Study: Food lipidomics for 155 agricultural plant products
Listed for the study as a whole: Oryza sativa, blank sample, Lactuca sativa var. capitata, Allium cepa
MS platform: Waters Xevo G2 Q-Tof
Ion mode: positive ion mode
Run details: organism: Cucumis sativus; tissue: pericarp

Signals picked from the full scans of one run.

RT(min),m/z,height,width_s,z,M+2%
7.73,575.498,5.9e2,14,-,-
7.73,975.802,4.3e2,5,-,-
7.73,551.426,4.2e2,14,-,-
7.73,996.835,4.1e2,8,-,-
7.73,596.498,4.0e2,9,-,-
7.77,894.540,6.9e2,21,-,-
7.77,155.118,5.1e2,20,-,-
7.79,635.576,1.6e3,6,-,-
7.79,688.471,1.0e3,9,-,-
7.79,780.561,4.4e2,14,-,-
7.81,1212.956,1.5e3,6,1,-
7.81,818.739,1.0e3,7,-,-
7.81,913.836,8.9e2,6,-,-
7.81,996.348,5.1e2,7,-,-
7.81,757.565,4.5e2,9,-,-
7.81,199.170,4.5e2,17,-,-
7.83,149.934,7.3e2,22,-,-
7.83,691.500,6.3e2,16,-,-
7.83,392.292,5.3e2,6,-,-
7.83,279.158,4.7e2,17,-,-
7.83,924.074,4.5e2,11,-,-
7.83,151.123,4.4e2,28,-,-
7.83,139.120,3.7e2,11,-,-
7.84,169.134,1.5e3,46,-,-
7.84,943.825,7.2e2,20,-,-
7.84,994.853,7.1e2,8,-,-
7.84,908.524,3.7e2,9,-,-
7.86,714.503,1.5e3,34,1,-
7.86,203.181,7.7e2,12,-,-
7.86,922.561,5.4e2,9,2,-
7.86,217.195,4.9e2,6,-,-
7.86,444.381,4.7e2,8,-,-
7.86,692.512,4.3e2,20,-,-
7.86,689.608,4.2e2,9,-,-
7.86,259.243,4.2e2,9,-,-
7.86,155.121,4.1e2,12,-,-
7.89,810.714,1.2e3,7,-,-
7.89,890.052,1.1e3,7,-,-
7.89,836.696,6.8e2,7,-,-
7.89,806.726,6.3e2,10,-,-
